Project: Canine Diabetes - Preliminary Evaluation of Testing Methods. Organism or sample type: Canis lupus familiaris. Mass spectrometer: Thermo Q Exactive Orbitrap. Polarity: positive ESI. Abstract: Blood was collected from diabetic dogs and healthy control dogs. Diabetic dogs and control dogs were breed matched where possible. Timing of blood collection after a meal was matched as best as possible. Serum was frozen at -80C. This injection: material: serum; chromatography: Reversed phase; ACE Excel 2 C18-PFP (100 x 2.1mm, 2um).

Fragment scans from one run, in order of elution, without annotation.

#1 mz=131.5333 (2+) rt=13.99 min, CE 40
mass/charge:
87.0040 88.0043 89.0020 97.0096 97.5117 98.0072 99.5120 100.5100 106.0146 108.5174 115.9638 116.9719 117.9595 133.9745 138.9797
height:
0.04 0.60 0.17 1.00 0.04 0.30 0.23 0.07 0.13 0.13 0.21 0.09 0.05 0.14 0.05

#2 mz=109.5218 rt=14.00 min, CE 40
mass/charge:
71.9404 72.9372 74.9978 77.9989 84.0029 86.0066 87.0039 90.9477 96.0095
height:
0.05 0.05 0.18 0.05 0.12 0.04 1.00 0.05 0.27

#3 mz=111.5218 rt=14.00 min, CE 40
mass/charge:
88.0041 89.0021 97.0096 98.0072 106.0146
height:
0.64 0.50 1.00 0.61 0.12

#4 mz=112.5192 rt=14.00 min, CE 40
mass/charge:
59.9305 60.8961 62.9813 71.9733 89.0021 90.0008 98.0072 99.0060 107.0124
height:
0.06 0.05 0.05 0.05 0.69 0.12 1.00 0.23 0.10

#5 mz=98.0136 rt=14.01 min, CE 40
mass/charge:
56.0498 57.0450 57.0531
height:
1.00 0.21 0.08

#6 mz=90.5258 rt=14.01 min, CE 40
mass/charge:
51.3781 58.7375
height:
1.00 1.00

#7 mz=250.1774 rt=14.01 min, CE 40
mass/charge:
79.9334 175.5414 250.1782
height:
0.85 0.97 1.00

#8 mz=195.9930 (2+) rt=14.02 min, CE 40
mass/charge:
51.9404 67.9350 68.9429 72.9372 83.9301 85.9454 95.0491 102.9482 103.9559 113.9636 119.9510 125.9638 126.9719 141.9588 143.9747 149.9612 153.9594 155.9749 167.0701 167.9722 172.9770 178.9910
height:
0.41 0.31 0.40 0.12 0.23 0.21 0.43 0.44 0.24 0.24 0.13 0.48 0.25 0.13 0.40 0.45 0.28 1.00 0.21 0.16 0.22 0.43

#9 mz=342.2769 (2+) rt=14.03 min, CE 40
mass/charge:
52.8486 55.0544 59.8302 64.8849 66.2645 76.1557 82.0651 86.0967 98.4172 100.0292 124.9997 184.0735 262.2537 263.2574 264.2682 440.1642 583.3926
height:
0.05 0.05 0.05 0.05 0.04 0.05 0.10 0.42 0.05 0.04 0.27 1.00 0.35 0.07 0.12 0.05 0.06

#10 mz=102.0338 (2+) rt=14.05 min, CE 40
mass/charge:
56.9650 59.0606 60.0448 61.0399 61.0480
height:
0.04 0.21 1.00 0.10 0.05

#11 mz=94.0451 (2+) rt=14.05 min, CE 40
mass/charge:
54.0341 59.5213 68.5267 71.0291 71.5301 80.0343 82.5371 96.0440
height:
0.15 0.13 0.15 1.00 0.05 0.41 0.21 0.05

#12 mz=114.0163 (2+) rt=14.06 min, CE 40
mass/charge:
59.5213 68.5266 71.0291 74.0601 80.0345 82.5372 83.0603 90.0009 91.0007 99.0060 99.5074 100.0061 102.5091 108.0114 119.9568 121.9573 121.9661 123.9644 137.9673 138.1476 138.9681 139.9673
height:
0.23 0.10 1.00 0.10 0.71 0.11 0.07 0.62 0.50 0.87 0.08 0.48 0.06 0.06 0.09 0.10 0.31 0.25 0.08 0.07 0.06 0.06

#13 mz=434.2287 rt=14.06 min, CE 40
mass/charge:
59.0315 61.0108 73.0469 75.0262 77.0055 77.0418 79.0210 86.0963 91.0576 93.0367 95.0161 105.0730 116.0527 411.2145
height:
0.18 0.19 0.12 0.22 0.07 1.00 0.33 0.07 0.62 0.62 0.09 0.09 0.07 0.27

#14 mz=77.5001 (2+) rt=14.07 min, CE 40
mass/charge:
60.0448 62.5412 67.6837 79.7742 81.1494 85.7685
height:
1.00 0.09 0.08 0.10 0.09 0.09

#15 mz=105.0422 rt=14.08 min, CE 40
mass/charge:
58.0653 60.0810 64.0160 96.0442 105.0447
height:
0.14 0.10 0.89 0.08 1.00

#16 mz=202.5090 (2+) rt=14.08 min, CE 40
mass/charge:
56.1498 65.4968 88.2434 132.5360 146.1486 155.9745 402.5800
height:
0.94 0.81 0.86 0.94 1.00 0.88 0.93

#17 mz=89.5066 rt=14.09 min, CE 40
mass/charge:
50.6154 54.0896 65.0227 72.0808 77.3528 78.3286 87.1705
height:
0.62 0.64 0.65 1.00 0.62 0.63 0.65

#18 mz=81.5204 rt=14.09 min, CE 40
mass/charge:
54.0342 57.0113 69.0454 74.9581
height:
1.00 0.06 0.06 0.06

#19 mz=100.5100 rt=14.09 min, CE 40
mass/charge:
59.0607 60.0447
height:
0.19 1.00

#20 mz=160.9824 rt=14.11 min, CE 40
mass/charge:
73.0579 73.9416 138.0396
height:
1.00 0.88 0.82

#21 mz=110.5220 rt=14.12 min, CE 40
mass/charge:
84.0031 87.0040 88.0042 92.0762 96.0091 97.0095 106.0147
height:
0.05 0.64 0.64 0.11 0.18 1.00 0.13

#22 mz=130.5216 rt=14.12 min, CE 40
mass/charge:
78.9988 87.0039 88.0042 97.0095 106.0146 111.0201 113.9634 115.9641 116.9720
height:
0.05 0.22 0.85 1.00 0.09 0.05 0.05 0.28 0.12

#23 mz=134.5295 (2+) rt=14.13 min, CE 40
mass/charge:
90.0007 90.5022 91.0007 99.0060 99.5079 100.0058 101.5086 102.5085 108.0112 109.0112 110.5136 111.5140 119.9572 120.9651 121.9570 122.9647 137.9673 139.9673
height:
0.45 0.04 0.26 1.00 0.09 0.59 0.28 0.12 0.14 0.12 0.13 0.10 0.19 0.08 0.09 0.06 0.13 0.08

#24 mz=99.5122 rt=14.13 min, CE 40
mass/charge:
57.0453 58.0653 72.0444 79.8797 83.0860
height:
0.76 0.84 1.00 0.73 0.93

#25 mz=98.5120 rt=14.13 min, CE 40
mass/charge:
56.0497 57.0451 57.0531 72.0443
height:
0.20 1.00 0.23 0.23

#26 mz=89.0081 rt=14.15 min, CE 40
mass/charge:
70.0652 72.0443 72.0808
height:
1.00 0.19 0.27

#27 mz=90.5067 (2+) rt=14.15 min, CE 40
mass/charge:
51.9129 52.6325 54.1490 56.5060 100.3235 134.9536
height:
0.90 1.00 0.81 0.95 0.93 0.77

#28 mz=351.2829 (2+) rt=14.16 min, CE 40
mass/charge:
55.0545 57.0701 58.7990 60.0809 71.0855 82.0651 86.0964 124.9998 182.0775 184.0732 237.9327 262.2530 264.2695 463.1664
height:
0.05 0.06 0.04 0.05 0.05 0.12 0.53 0.34 0.06 1.00 0.05 0.34 0.09 0.06

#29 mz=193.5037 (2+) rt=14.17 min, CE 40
mass/charge:
51.0943 58.0656 68.9428 84.9374 102.9479 107.0490 118.5292 121.2318 125.9638 135.0436 139.1765 143.9746 155.9742 178.9898 226.5196 244.9598 253.7878 273.6069
height:
0.10 0.17 0.12 0.21 0.72 0.12 0.10 0.11 0.50 1.00 0.10 0.47 0.53 0.22 0.11 0.11 0.10 0.12

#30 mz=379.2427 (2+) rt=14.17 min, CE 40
mass/charge:
65.2447 78.7499 86.0963 86.2412 89.1522 102.5236 110.0542 116.1624 130.3046 158.0871 184.0733 192.9819 245.3600
height:
0.46 0.39 0.45 0.44 0.45 0.42 0.47 0.41 0.47 0.43 1.00 0.42 0.49

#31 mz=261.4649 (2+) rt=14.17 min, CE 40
mass/charge:
57.0701 70.1343 71.0492 86.9560 137.0592 145.6865 155.9741 161.0956 165.0547 179.1069 221.1172 258.8716 375.9099
height:
0.17 0.04 0.10 0.04 0.19 0.04 0.05 0.33 0.49 0.65 1.00 0.04 0.04

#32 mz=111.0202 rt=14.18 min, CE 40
mass/charge:
51.9210 87.0040 88.0041 89.0022 96.0095 97.0097 98.0072 99.1141 106.0140
height:
0.06 0.29 0.48 0.11 0.11 1.00 0.10 0.06 0.06

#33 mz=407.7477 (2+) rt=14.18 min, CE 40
mass/charge:
57.0702 67.0543 68.2109 69.0701 71.0858 81.0699 86.0965 93.0369 117.4843 124.9998 130.9996 154.0493 155.0002 163.0154 184.0733 189.0060 255.0041 335.1685 337.1704 374.1393 478.3277 807.9333
height:
0.09 0.06 0.06 0.07 0.09 0.09 1.00 0.08 0.07 0.29 0.10 0.08 0.08 0.12 0.81 0.13 0.07 0.07 0.08 0.07 0.56 0.08

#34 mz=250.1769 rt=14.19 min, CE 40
mass/charge:
53.5106 62.7121 70.7855 80.2644 82.2753 123.2091 140.5936 250.1779
height:
0.64 0.64 0.73 0.62 0.70 0.73 0.66 1.00

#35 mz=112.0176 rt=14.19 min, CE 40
mass/charge:
82.0645 88.0044 89.0021 97.0096 98.0070
height:
0.09 0.81 0.48 0.97 1.00

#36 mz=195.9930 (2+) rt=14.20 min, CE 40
mass/charge:
51.9403 67.9350 68.9427 71.9402 84.9375 85.9454 95.0491 102.9483 103.9565 113.9638 125.9639 126.9725 131.9510 131.9741 143.9747 149.9615 155.9740 167.0711 167.9718 172.9779 178.9911 190.9884
height:
0.43 0.25 0.46 0.13 0.28 0.26 0.60 0.60 0.31 0.12 0.65 0.17 0.14 0.13 0.38 0.47 1.00 0.15 0.17 0.15 0.54 0.12

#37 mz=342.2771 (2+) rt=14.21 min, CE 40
mass/charge:
55.0544 57.0702 60.0810 67.0546 82.0651 86.0964 96.0810 124.9996 126.8053 184.0733 190.2183 211.1354 222.7579 262.2523 263.2591 264.2680 508.0251 528.9228
height:
0.06 0.06 0.07 0.04 0.19 0.59 0.04 0.33 0.04 1.00 0.04 0.04 0.04 0.43 0.07 0.07 0.05 0.04

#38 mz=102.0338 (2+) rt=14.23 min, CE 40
mass/charge:
59.0606 60.0447 61.0397 61.0479
height:
0.22 1.00 0.09 0.05

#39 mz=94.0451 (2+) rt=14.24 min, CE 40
mass/charge:
54.0341 59.5213 63.7409 68.0497 68.5269 71.0292 71.5298 72.0282 80.0343 82.5371 84.8593 92.0769
height:
0.26 0.25 0.04 0.07 0.05 1.00 0.11 0.06 0.52 0.07 0.05 0.06

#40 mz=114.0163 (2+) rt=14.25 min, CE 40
mass/charge:
59.5215 62.9291 66.1246 69.0701 71.0291 74.0599 80.0344 82.5371 83.0599 90.0007 90.5022 91.0009 93.3596 99.0059 100.0061 108.0110 109.0112 119.9574 120.9653 121.9660 123.9643 139.9671
height:
0.07 0.06 0.05 0.07 1.00 0.09 0.50 0.13 0.06 0.50 0.07 0.39 0.06 0.69 0.47 0.11 0.12 0.13 0.07 0.18 0.09 0.09

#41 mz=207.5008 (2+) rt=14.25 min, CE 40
mass/charge:
68.9427 84.9597 102.9707 115.9639 125.9860 133.9746 143.9969 155.9743
height:
0.05 1.00 0.24 0.10 0.05 0.04 0.15 0.06

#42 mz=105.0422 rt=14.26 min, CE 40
mass/charge:
58.0655 60.0187 60.0812 64.0158 105.0449
height:
0.15 0.07 0.13 0.98 1.00

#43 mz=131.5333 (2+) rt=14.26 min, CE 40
mass/charge:
88.0041 89.0019 97.0096 97.5114 98.0072 99.5121 100.5101 106.0146 107.0123 108.5175 115.9638 116.9719 117.9595 133.9744 138.9796
height:
0.58 0.13 1.00 0.04 0.25 0.21 0.06 0.13 0.04 0.13 0.21 0.08 0.05 0.13 0.04

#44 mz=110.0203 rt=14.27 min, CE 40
mass/charge:
74.9976 87.0040 88.0038 96.0094 97.0096 98.0129
height:
0.08 1.00 0.32 0.33 0.61 0.05

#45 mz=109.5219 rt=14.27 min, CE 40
mass/charge:
71.9405 72.9372 74.9978 77.9986 84.0030 86.0064 87.0040 96.0094 98.0137
height:
0.06 0.06 0.17 0.05 0.14 0.07 1.00 0.25 0.06

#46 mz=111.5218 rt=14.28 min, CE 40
mass/charge:
57.9352 88.0040 89.0020 97.0096 98.0072 106.0150 107.0128
height:
0.06 0.72 0.29 1.00 0.59 0.04 0.09

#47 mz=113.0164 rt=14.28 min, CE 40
mass/charge:
59.9303 75.9380 80.1050 89.0021 90.0006 98.0072 99.0061 107.0124
height:
0.07 0.07 0.07 0.42 0.09 1.00 0.30 0.10

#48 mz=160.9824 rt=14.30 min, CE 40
mass/charge:
50.0491 113.8891 119.0612 120.0559
height:
0.70 0.78 0.85 1.00

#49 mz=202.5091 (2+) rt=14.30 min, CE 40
mass/charge:
54.7949 77.4973 79.6742 86.0850 100.2625 153.0227 163.5631 270.0867
height:
0.74 0.69 0.80 0.72 0.73 1.00 0.79 0.86

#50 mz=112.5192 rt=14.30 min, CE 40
mass/charge:
54.0343 83.0609 89.0019 90.0006 97.0096 98.0073 99.0060 107.0125
height:
0.04 0.05 0.45 0.08 0.06 1.00 0.22 0.24

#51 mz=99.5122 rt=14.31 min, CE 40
mass/charge:
55.0546 56.0499 57.0451 58.0655 72.0445 82.0292 83.0128
height:
0.60 0.61 0.78 0.65 1.00 0.43 0.94

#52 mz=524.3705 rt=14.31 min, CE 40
mass/charge:
59.0494 60.0811 86.0963 104.1070 124.9998 184.0738 191.8217 218.7986 273.9423 524.3734
height:
0.09 0.12 0.55 0.81 0.50 1.00 0.10 0.09 0.10 0.12

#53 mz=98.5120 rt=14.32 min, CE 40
mass/charge:
56.0497 57.0451 57.0530 72.0444
height:
0.19 1.00 0.19 0.11

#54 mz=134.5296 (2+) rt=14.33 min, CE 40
mass/charge:
90.0006 91.0007 92.0761 99.0060 99.5076 100.0058 101.5086 102.5082 108.0113 109.0107 110.5139 111.5138 113.0167 119.9572 120.9652 121.9565 137.9674 139.9671
height:
0.64 0.36 0.06 1.00 0.08 0.58 0.25 0.16 0.12 0.09 0.12 0.07 0.05 0.20 0.10 0.09 0.15 0.08

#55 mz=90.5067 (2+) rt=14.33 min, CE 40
mass/charge:
53.2270 54.2377 66.7663 73.8346 82.2222 92.0773
height:
0.69 0.70 0.74 0.66 0.69 1.00

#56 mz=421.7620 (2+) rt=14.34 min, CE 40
mass/charge:
66.7985 70.3601 86.0967 97.4982 124.9998 129.1385 149.0237 163.0160 184.0733 189.6304 253.0453 468.6657 504.3406 506.3607 554.8216
height:
0.10 0.10 1.00 0.10 0.13 0.11 0.12 0.11 0.56 0.10 0.11 0.11 0.15 0.23 0.11

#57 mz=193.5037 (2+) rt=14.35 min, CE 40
mass/charge:
57.2812 58.0656 60.0463 67.3534 78.9513 80.4109 81.3927 82.2800 84.9378 92.0834 102.9479 107.0485 125.9640 135.0440 136.1073 143.9748 155.9744 165.9787 178.9902 224.4910 299.9530 303.5124
height:
0.12 0.16 0.11 0.12 0.11 0.12 0.14 0.13 0.18 0.22 0.61 0.14 0.95 1.00 0.12 0.60 0.94 0.13 0.26 0.12 0.15 0.12

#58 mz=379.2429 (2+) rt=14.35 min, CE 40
mass/charge:
57.0703 68.4182 78.6390 86.0968 128.3688 165.3921 184.0733 199.2161 245.9339 285.6219 409.0952 415.1165 462.0672 681.9415
height:
0.81 0.80 0.89 0.88 0.75 0.76 1.00 0.81 0.78 0.70 0.79 0.79 0.76 0.83

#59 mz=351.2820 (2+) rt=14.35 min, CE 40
mass/charge:
57.0703 60.0810 60.2636 64.2535 67.0544 67.9661 79.0546 82.0651 86.0963 98.9841 124.9998 184.0732 262.2522 263.2564 264.2679 269.0118 494.2774
height:
0.08 0.08 0.05 0.05 0.06 0.05 0.07 0.19 0.56 0.06 0.48 1.00 0.40 0.09 0.12 0.05 0.05

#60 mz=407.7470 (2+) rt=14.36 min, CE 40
mass/charge:
57.0700 71.0732 71.0856 82.2233 86.0966 87.1315 107.1060 111.0523 124.9997 139.0024 157.0160 163.0161 174.9906 184.0733 189.0061 262.2541 264.2682 384.5096 478.3274 510.5641 575.8627 795.6052
height:
0.09 0.10 0.08 0.06 1.00 0.06 0.06 0.06 0.40 0.06 0.07 0.11 0.11 0.88 0.14 0.08 0.08 0.06 0.47 0.08 0.06 0.08

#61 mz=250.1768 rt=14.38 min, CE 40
mass/charge:
52.9793 59.9300 92.0837 101.8893 162.8357 246.8080 250.1782
height:
0.52 0.59 1.00 0.58 0.62 0.64 0.76

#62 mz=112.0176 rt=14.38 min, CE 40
mass/charge:
70.0742 88.0041 89.0018 97.0096 98.0069 106.9346
height:
0.12 0.78 0.52 1.00 0.53 0.14

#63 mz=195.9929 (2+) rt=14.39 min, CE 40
mass/charge:
51.9405 67.9350 68.9429 83.9297 84.9375 85.9454 95.0492 102.9483 103.9557 120.9587 125.9641 126.9718 131.9741 143.9748 144.9827 149.9616 153.9602 155.9747 167.0695 167.9721 172.9778 178.9910
height:
0.34 0.14 0.37 0.14 0.24 0.11 0.31 0.57 0.13 0.11 0.56 0.15 0.12 0.49 0.15 0.40 0.14 1.00 0.14 0.12 0.12 0.41
